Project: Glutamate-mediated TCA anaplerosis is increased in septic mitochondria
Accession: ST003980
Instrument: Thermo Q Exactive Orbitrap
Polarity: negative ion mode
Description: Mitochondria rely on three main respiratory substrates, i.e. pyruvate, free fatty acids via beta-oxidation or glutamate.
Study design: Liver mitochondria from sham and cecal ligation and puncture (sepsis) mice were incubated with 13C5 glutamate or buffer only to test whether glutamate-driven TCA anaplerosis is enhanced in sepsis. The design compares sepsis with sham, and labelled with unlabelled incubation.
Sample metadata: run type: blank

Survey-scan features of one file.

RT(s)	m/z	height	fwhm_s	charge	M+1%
1530	280.193	2.2e7	6	1	15
1533	228.161	2.5e8	8	1	13
1533	158.119	4.2e7	7	1	9
1534	239.141	3.9e7	5	1	14
1534	141.092	3.9e7	9	-	-
1537	298.203	8.5e7	7	1	17
1537	229.145	4.1e7	6	1	15
1537	143.108	2.2e7	49	-	-
1537	141.092	4.0e7	9	1	8
1538	256.156	2.4e7	7	1	15
1538	253.145	2.1e7	5	1	15
1540	295.204	6.9e7	27	1	16
1540	239.177	2.6e7	27	1	14
1542	230.177	2.1e7	14	-	-
1545	228.161	1.2e8	7	1	13
1546	284.188	2.8e7	8	1	17
1548	208.102	4.4e8	4	1	9
1550	298.203	2.9e8	6	1	18
1552	193.091	3.4e7	2	-	-
1553	193.091	6.1e7	4	1	9
1553	210.151	5.2e7	53	-	-
1553	277.145	1.6e7	5	1	17
1554	230.177	2.8e7	14	-	-
1554	296.188	2.7e7	11	1	17
1554	304.066	1.6e7	5	1	17
1555	87.045	3.4e7	3	-	-
1558	240.161	2.3e8	6	1	14
1558	170.119	4.6e7	6	1	10
1558	503.312	1.7e7	5	1	25
1559	87.045	9.6e7	5	1	5
1559	540.403	2.2e7	7	1	30
1561	314.198	1.8e7	6	1	18
1565	183.140	1.9e7	9	1	11
1568	230.177	3.7e7	16	-	-
1570	339.230	1.7e7	5	1	19
1571	296.188	2.5e7	6	1	16
1574	298.203	2.1e8	5	1	17
1574	145.087	1.0e8	5	1	8
1574	598.445	2.0e7	5	1	32
1574	597.413	1.6e7	3	1	33
1577	227.130	2.3e8	5	1	13
1577	183.139	7.4e7	5	1	13
1580	315.182	1.8e7	6	1	17
1580	308.155	1.6e7	5	1	13
1583	224.166	1.2e8	22	-	-
1583	223.029	6.7e7	21	1	5
1583	286.203	3.6e7	7	1	16
1583	371.256	2.8e7	7	1	20
1583	281.224	2.0e7	27	-	-
1583	229.145	1.6e7	6	1	11
1585	297.048	2.7e7	7	1	7
1585	242.177	5.9e7	6	1	14
1586	239.060	4.3e7	19	-	-
1588	224.166	1.3e8	3	-	-
1589	296.188	2.8e7	11	1	17
1589	342.266	2.5e7	10	-	-
1590	310.203	2.6e7	5	1	18
1591	334.251	1.9e7	9	1	20
1595	299.235	3.7e8	23	1	18
1595	224.166	1.4e8	10	1	15
1595	599.477	1.8e7	19	1	32
1598	243.161	5.0e7	6	1	15
1598	598.445	2.2e7	6	1	37
1599	298.203	4.8e8	6	1	18
1599	145.087	1.7e8	6	1	0
1599	597.413	3.2e7	5	1	35
1601	385.272	4.3e8	7	1	22
1601	314.198	1.8e7	6	1	16
1602	275.187	1.9e7	105	-	-
1605	383.256	4.2e7	6	1	22
1606	266.213	3.8e7	7	1	17
1606	225.162	2.8e7	6	1	13
1606	140.108	4.8e7	7	1	9
1606	326.234	3.7e7	7	1	20
1606	194.156	2.9e7	9	1	13
1607	282.208	1.2e8	12	1	17
1608	312.292	2.4e7	11	1	19
1609	142.124	4.5e7	2	-	-
1609	272.188	2.7e7	6	1	16
1611	198.187	2.2e8	5	1	0
1611	142.124	7.5e7	4	1	9
1611	256.193	5.1e7	5	1	15
1611	242.177	2.8e7	5	1	14
1611	199.190	2.7e7	5	1	6
1611	239.068	2.1e7	5	1	9
1611	367.261	1.8e7	5	1	22
1613	353.245	3.8e7	5	1	21
1613	318.981	3.3e7	5	1	6
1615	587.360	2.9e7	4	1	37
1616	293.177	5.8e8	6	1	19
1616	236.106	1.8e8	6	1	13
1616	221.155	1.2e8	6	1	15
1616	156.103	6.5e7	5	-	-
1616	220.147	5.4e7	6	1	9
1618	156.103	8.0e7	2	1	9
1618	342.229	4.6e7	10	1	18
1621	156.103	7.0e7	10	-	-
1622	199.146	5.6e7	5	1	11
1623	344.245	1.8e8	12	1	20
1623	269.188	1.9e7	10	1	16
1624	239.130	9.5e7	5	1	14
1624	195.140	8.5e7	5	1	13
1626	512.409	3.8e7	5	1	30
1627	183.187	4.5e7	5	1	11
1627	227.177	4.1e7	6	1	12
1628	348.266	1.5e8	6	1	22
1628	697.539	3.0e7	6	1	42
1629	280.193	3.9e7	13	1	16
1629	501.392	2.2e7	5	1	27
1630	216.161	2.7e7	6	1	13
1633	265.229	2.8e7	3	-	-
1635	353.245	9.6e7	5	1	21
1636	140.108	4.2e7	5	1	9
1636	276.161	6.6e7	6	1	18
1636	266.213	3.3e7	7	1	16
1636	326.235	2.9e7	7	1	20
1636	194.156	1.9e7	7	1	13
1637	237.150	1.7e7	7	1	16
1637	367.261	2.1e7	5	1	21
1637	281.224	1.7e7	14	1	17
1640	309.172	3.1e7	6	1	18
1641	265.229	5.6e7	13	1	17
1641	419.293	1.6e7	9	1	23
1641	256.193	9.9e7	5	1	16
1641	227.166	4.7e7	9	1	14
1642	306.208	3.0e7	5	1	19
1653	257.177	3.4e7	5	1	15
1653	282.208	1.2e8	14	1	17
1653	300.219	2.0e7	5	1	17
1654	395.329	3.6e7	5	1	26
1654	243.161	2.9e7	5	1	14
1655	268.193	4.9e7	5	1	16
1655	407.199	1.9e7	7	1	20
1656	157.124	1.1e8	4	-	-
1656	87.044	2.4e7	6	-	-
1657	87.045	3.3e7	6	-	-
1658	367.261	9.2e8	6	1	22
1658	87.045	4.6e7	6	1	6
1659	735.527	1.3e8	5	1	42
1659	757.509	4.1e7	5	1	45
1660	169.087	1.8e7	9	1	9
1661	157.124	1.7e8	7	1	10
1662	326.307	2.2e8	7	1	22
1666	278.177	4.7e7	5	1	17
1668	299.235	7.1e7	21	1	17
1673	235.135	4.0e7	3	1	17
1674	156.103	2.8e7	10	1	10
1674	270.208	1.6e7	6	1	15
1674	235.135	4.2e7	7	1	16
1674	227.214	3.0e7	5	1	14
1674	329.245	2.5e7	5	1	18
1676	344.245	3.1e7	7	1	20
1678	494.398	2.1e7	5	1	30
1679	419.293	2.1e7	6	1	26
1680	515.408	2.0e7	6	1	31
1680	126.129	3.5e7	3	-	-
1682	230.177	3.1e8	6	1	13
1682	483.343	5.0e7	6	1	27
1682	461.361	3.3e7	5	1	27
1682	312.180	2.4e7	9	1	16
1682	531.403	1.7e7	5	1	31
1684	298.203	3.9e7	7	1	17
1684	337.287	4.5e7	10	1	20
1688	193.124	2.4e7	10	1	14
1689	367.261	1.9e7	8	1	20
1689	290.177	3.3e7	5	1	17
1690	297.219	1.8e7	7	1	17
1695	326.307	1.6e8	7	1	21
1697	381.277	7.2e7	5	1	24
1697	192.140	2.2e7	7	1	12
1697	292.193	2.0e7	5	1	17
1697	277.182	1.4e8	5	1	19
1700	272.224	4.5e7	5	-	-
1701	819.692	3.0e7	4	1	51
1701	256.229	2.7e8	6	1	16
1701	682.574	3.9e7	5	1	39
1701	271.192	3.4e7	7	1	16
1702	409.345	1.1e9	5	1	26
1702	272.224	4.8e7	6	1	16
1702	172.135	2.3e7	5	1	10
1704	279.209	2.2e7	6	1	15
1705	555.440	2.3e7	5	1	35
1705	87.045	2.1e7	6	-	-
1705	282.208	4.6e8	5	1	18
1705	226.182	2.9e7	6	1	14
1706	73.030	2.1e7	5	1	4
1707	366.197	1.0e8	7	1	16
1707	249.154	2.4e7	7	1	13
1711	367.261	1.4e8	6	1	22
1711	284.268	2.9e7	10	-	-
1711	288.219	3.5e7	5	1	15
1711	248.081	3.1e7	11	2	25
1711	249.154	2.6e7	9	-	-
1711	214.145	1.6e7	5	1	13
1713	409.345	9.4e8	6	1	26
1713	311.308	2.9e7	6	1	20
1714	441.335	2.0e7	5	1	25
1715	311.224	1.9e7	13	1	17
1717	308.224	2.3e7	6	1	17
1717	279.209	1.8e7	6	1	18
1717	171.139	6.9e7	8	-	-
1718	287.224	1.7e7	9	1	16
1718	156.103	2.5e7	9	1	8
1719	367.261	2.0e8	5	1	22
1719	214.145	1.6e7	5	1	10
1720	309.154	4.9e7	7	1	17
1721	255.198	2.3e7	7	1	15
1722	302.235	1.4e8	5	1	16
1722	103.040	2.9e7	2	1	5
1725	276.161	6.8e7	7	1	19
1725	204.176	6.6e7	7	1	15
1725	355.196	1.6e7	13	1	20
1726	171.139	4.6e8	6	1	11
1726	253.143	1.8e7	6	1	14
1726	257.177	2.0e7	6	1	13
1728	248.166	4.3e7	11	1	15
1728	384.240	1.6e7	14	1	22
1731	288.219	1.8e7	6	1	16
1731	309.256	2.9e7	9	1	19
1733	249.150	7.2e7	6	1	17
1735	409.345	4.3e7	6	1	24
1735	255.234	6.4e8	10	1	17
1735	283.265	1.9e8	14	1	20
1735	295.138	4.0e7	9	1	17
1735	313.239	1.8e7	9	1	20
1736	159.103	4.3e7	47	1	9
1736	210.151	3.6e7	13	1	13
1736	109.066	3.4e7	4	1	7
1736	156.103	3.3e7	6	1	7
1736	281.224	3.0e7	12	1	14
1737	358.261	1.8e7	6	1	22
1738	347.235	2.6e8	6	1	22
1738	194.119	1.1e8	6	1	12
1738	409.308	4.2e7	6	1	25
1739	371.329	2.3e8	6	1	23
1739	220.135	6.4e7	6	1	15
1739	254.250	3.0e7	7	1	16
1741	221.155	6.0e8	2	-	-
1741	313.079	3.7e7	5	1	6
1741	263.166	2.6e7	7	1	18
1742	285.208	9.0e7	6	1	17
1742	283.138	1.8e7	10	1	17
1742	296.224	1.8e7	5	1	16
1742	441.371	1.7e7	5	1	27
1743	221.155	7.3e8	5	1	15
1744	302.234	2.9e7	5	1	17
1745	352.250	2.0e7	7	1	22
1745	287.224	1.6e7	7	1	20
1746	222.151	2.9e7	2	-	-
1746	593.491	1.8e7	8	1	39
1746	128.108	4.8e7	2	-	-
1747	351.266	1.6e8	5	1	22
1747	383.256	4.7e7	5	1	22
1747	222.151	3.8e7	3	1	14
1749	358.240	6.7e7	6	1	24
1749	315.255	1.9e7	6	1	19
1753	423.324	2.0e7	7	1	26
1757	233.155	2.0e8	6	1	16
1757	371.329	4.8e7	6	1	23
1761	288.219	3.9e7	5	1	15
1763	297.219	1.6e7	6	1	18
1763	302.234	7.9e7	6	1	15
1766	265.149	1.0e9	7	1	13
1766	142.124	2.2e7	7	1	8
1769	346.261	2.5e7	6	1	21
1769	429.371	1.8e7	4	1	25
1769	479.387	1.8e7	5	1	28
1770	269.213	5.8e7	6	1	17
1770	309.154	2.6e7	8	1	17
1772	355.309	4.0e7	6	1	20
1772	391.285	2.3e7	6	1	22
1773	415.330	1.3e8	6	1	23
1773	653.469	1.6e8	6	1	38
1775	297.154	1.3e9	11	1	19
1779	266.213	4.9e7	3	-	-
1780	185.155	3.9e7	6	1	12
1784	266.213	1.0e8	7	1	18
1785	359.256	2.1e7	6	1	20
1786	271.229	6.1e7	7	1	18
1789	221.155	2.7e7	6	1	15
1789	210.151	4.5e7	7	1	13
1790	425.303	2.6e7	6	1	26
1792	309.175	6.0e8	5	1	15
1792	212.076	1.6e7	287	-	-
1793	277.185	2.6e7	5	1	15
1794	281.224	4.0e7	16	1	18
1797	279.164	5.0e7	5	1	13
1797	295.229	3.7e7	6	1	19
1797	269.213	3.5e7	7	1	18
1798	323.169	3.2e7	8	1	19
1799	311.169	1.9e9	3	1	21
1800	125.097	3.8e7	3	-	-
1803	125.097	8.2e7	6	1	8
1803	311.169	2.7e9	5	1	19
1803	623.345	4.5e7	6	1	39
1803	203.129	3.8e7	6	1	9
1803	347.245	2.1e7	6	1	20
1804	353.201	2.2e8	6	1	17
1804	125.097	7.1e7	3	-	-
1806	311.161	1.6e7	10	-	-
1808	269.213	2.3e7	6	1	17
1809	269.207	2.8e7	3	1	15
1811	397.228	1.3e8	6	1	18
1813	415.355	3.2e7	16	1	25
1814	210.151	2.8e7	7	1	13
1814	313.239	2.1e7	5	1	20
1815	425.376	6.9e7	16	1	27
1815	430.366	1.8e7	9	-	-
1816	370.345	1.9e7	9	1	22
1817	441.254	5.0e7	6	1	22
1819	297.244	1.8e7	13	-	-
1820	250.146	6.9e8	6	1	15
1820	413.376	6.2e7	5	1	25
1820	271.229	2.6e7	6	1	18
1821	421.228	2.1e7	5	1	20
1821	485.280	2.1e7	6	1	25
1821	291.201	1.6e7	9	1	19
1821	159.103	1.6e7	21	-	-
1823	269.213	5.0e7	6	1	16
1823	295.229	2.3e7	11	1	18
1826	125.097	3.9e7	10	1	9
1826	344.245	1.7e7	16	1	20
1826	199.171	4.5e8	5	1	13
1826	293.180	3.4e8	6	1	15
1827	362.255	2.0e7	6	1	20
1829	326.188	3.1e8	4	-	-
1829	165.041	2.9e7	3	1	5
1829	297.244	2.0e7	2	1	18
1831	205.160	4.0e7	6	1	14
1831	325.185	2.0e9	13	1	20
1832	651.376	5.1e7	5	1	40
1832	723.546	2.3e7	5	1	44
1833	413.376	2.3e7	6	1	25
1834	804.591	2.0e7	6	1	52
1834	271.229	2.2e7	5	1	17
1834	212.076	1.9e7	37	-	-
1839	272.224	2.8e7	6	1	16
1843	203.129	4.9e7	6	1	11
1843	347.245	3.3e7	6	1	21
1843	281.249	2.3e7	11	1	19
1844	125.097	1.1e8	6	1	9
1848	413.376	6.6e7	6	1	25
1848	269.213	6.3e7	7	1	17
1848	297.244	4.3e7	8	1	18
1849	212.076	1.7e7	10	-	-
1850	339.201	1.3e8	9	-	-
1852	271.229	4.8e7	6	1	16
1853	337.206	4.8e7	7	1	17
1854	301.161	1.8e7	6	1	23
1859	413.376	5.3e7	5	1	25
1859	213.187	1.7e7	9	1	13
1859	299.235	2.8e7	6	1	17
1860	212.076	1.8e7	14	-	-
1860	339.201	1.1e9	15	1	21
1862	745.493	5.4e7	6	1	43
1863	405.288	7.5e7	5	1	23
1863	335.246	3.1e7	5	1	19
1864	271.229	4.1e7	7	1	18
1866	381.233	5.7e7	6	1	20
1869	370.308	1.7e8	6	1	22
1869	212.076	1.8e7	16	-	-
1869	226.169	2.5e7	6	1	12
1871	425.259	2.0e7	7	1	21
1871	325.185	1.7e7	3	-	-
1871	213.187	6.9e7	6	1	15
1871	367.232	2.2e7	12	1	22
1879	301.161	2.1e7	2	-	-
1880	297.244	3.2e7	9	1	19
1882	301.161	4.0e7	3	1	24
1884	212.076	1.8e7	6	-	-
1887	425.376	1.7e8	14	1	27
1887	212.076	1.8e7	3	-	-
1888	321.211	2.0e7	8	1	16
1892	485.434	2.2e7	6	1	30
1892	212.076	1.8e7	2	-	-
1895	212.076	1.7e7	2	-	-
1896	255.253	2.0e7	2	-	-
1900	427.392	4.4e8	8	1	27
1900	254.250	1.6e8	9	1	17
1900	125.097	2.5e7	6	1	9
1903	568.544	2.0e7	7	1	39
1904	355.297	2.5e7	32	1	21
1904	212.076	1.8e7	5	-	-
1905	227.202	1.7e7	4	-	-
1907	240.234	9.4e7	6	-	-
1907	414.379	7.3e7	9	1	12
1910	309.187	1.7e7	5	-	-
1911	413.376	2.8e8	9	-	-
1913	254.372	8.4e8	6	1	15
1913	253.366	2.0e8	6	1	2
1913	159.103	3.3e7	26	1	8
1913	309.187	3.1e7	5	1	21
1913	252.359	2.9e7	4	1	4
1913	110.976	2.8e7	17	-	-
1913	239.202	2.8e7	14	1	18
1913	325.185	2.3e7	10	1	19
1913	311.169	2.0e7	10	1	18
1913	339.201	1.9e7	10	1	19
1914	485.434	1.9e7	6	1	31
1914	568.544	1.7e7	7	1	34
